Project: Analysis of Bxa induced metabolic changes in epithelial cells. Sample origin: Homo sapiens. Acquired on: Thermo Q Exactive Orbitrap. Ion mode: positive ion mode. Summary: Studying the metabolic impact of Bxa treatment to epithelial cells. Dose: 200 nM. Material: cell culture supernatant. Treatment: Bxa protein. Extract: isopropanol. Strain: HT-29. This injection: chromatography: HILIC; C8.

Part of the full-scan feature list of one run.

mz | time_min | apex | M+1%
289.013 | 7.27 | 3.0e4 | -
177.062 | 7.27 | 2.7e4 | -
134.117 | 7.27 | 2.3e4 | -
472.121 | 7.27 | 3.8e4 | -
192.159 | 7.27 | 2.1e4 | -
739.573 | 7.28 | 2.4e4 | -
196.170 | 7.28 | 1.7e5 | -
146.092 | 7.28 | 8.4e4 | 7
144.065 | 7.28 | 5.7e4 | -
114.066 | 7.28 | 2.5e4 | -
161.092 | 7.29 | 7.9e4 | 6
104.070 | 7.29 | 7.4e4 | -
144.982 | 7.29 | 4.8e4 | -
134.060 | 7.29 | 3.8e4 | -
228.196 | 7.29 | 3.1e4 | -
78.175 | 7.30 | 6.2e4 | -
289.293 | 7.30 | 3.6e4 | -
78.286 | 7.30 | 2.4e4 | -
330.301 | 7.30 | 2.0e4 | -
726.059 | 7.30 | 8.2e4 | 19
316.321 | 7.30 | 7.9e4 | 25
78.175 | 7.30 | 4.1e4 | -
759.551 | 7.30 | 3.9e4 | 83
533.105 | 7.30 | 3.5e4 | -
601.093 | 7.30 | 3.0e4 | 19
250.178 | 7.30 | 3.0e4 | 13
482.220 | 7.30 | 2.8e4 | -
80.617 | 7.30 | 2.5e4 | -
701.560 | 7.31 | 2.2e5 | 44
74.096 | 7.31 | 1.1e5 | 5
397.130 | 7.31 | 1.0e5 | 12
723.542 | 7.31 | 8.4e4 | 50
183.074 | 7.31 | 7.9e4 | 7
583.991 | 7.31 | 5.9e4 | 13
651.978 | 7.31 | 3.9e4 | -
262.180 | 7.31 | 2.0e4 | -
791.529 | 7.31 | 2.0e4 | 64
448.016 | 7.31 | 9.3e4 | 12
516.003 | 7.31 | 8.9e4 | 11
244.053 | 7.31 | 7.7e4 | 9
380.029 | 7.31 | 7.0e4 | 11
165.113 | 7.31 | 3.6e4 | -
527.159 | 7.31 | 2.7e4 | 28
719.966 | 7.31 | 2.4e4 | -
787.953 | 7.31 | 2.0e4 | -
102.128 | 7.32 | 8.0e4 | 5
689.560 | 7.32 | 4.8e4 | 40
181.108 | 7.32 | 3.5e4 | -
159.967 | 7.33 | 5.9e4 | -
711.542 | 7.34 | 3.0e4 | 45
226.943 | 7.34 | 1.3e5 | -
158.960 | 7.34 | 3.3e4 | -
144.063 | 7.35 | 1.2e5 | -
226.939 | 7.35 | 3.0e4 | -
540.890 | 7.35 | 2.2e4 | -
158.967 | 7.36 | 4.7e4 | -
225.892 | 7.36 | 2.3e4 | -
144.063 | 7.36 | 1.9e5 | 5
270.978 | 7.36 | 1.0e5 | -
216.923 | 7.36 | 3.7e4 | -
406.953 | 7.36 | 2.0e4 | -
500.906 | 7.37 | 1.9e5 | -
295.943 | 7.37 | 1.3e5 | -
703.366 | 7.37 | 1.0e5 | 9
70.542 | 7.37 | 7.7e4 | -
635.378 | 7.37 | 4.3e4 | -
472.903 | 7.37 | 2.1e4 | -
236.072 | 7.38 | 1.2e5 | -
669.372 | 7.38 | 7.3e4 | -
135.003 | 7.38 | 7.1e4 | -
78.096 | 7.38 | 5.7e4 | -
78.096 | 7.38 | 4.6e4 | -
85.650 | 7.38 | 4.0e4 | -
185.115 | 7.38 | 1.6e5 | 10
70.542 | 7.38 | 7.0e4 | -
85.651 | 7.38 | 3.1e4 | -
227.160 | 7.38 | 2.6e4 | -
173.454 | 7.38 | 2.2e4 | -
771.854 | 7.39 | 2.0e5 | -
600.883 | 7.39 | 5.2e4 | -
474.940 | 7.39 | 2.4e4 | -
226.742 | 7.39 | 2.2e4 | -
568.894 | 7.40 | 1.4e5 | -
771.353 | 7.40 | 1.3e5 | -
737.359 | 7.40 | 1.2e5 | 11
296.943 | 7.40 | 5.1e4 | -
566.863 | 7.40 | 2.8e4 | -
93.204 | 7.40 | 2.1e4 | -
772.856 | 7.40 | 5.8e4 | 14
737.860 | 7.40 | 5.3e4 | -
669.873 | 7.40 | 2.9e4 | -
160.968 | 7.41 | 5.9e4 | -
226.964 | 7.41 | 5.3e4 | -
226.971 | 7.41 | 3.4e4 | -
498.884 | 7.41 | 2.9e4 | -
430.887 | 7.41 | 2.2e4 | -
566.868 | 7.41 | 2.2e4 | -
173.452 | 7.41 | 2.0e4 | -
102.128 | 7.44 | 1.0e5 | -
192.063 | 7.45 | 4.3e4 | -
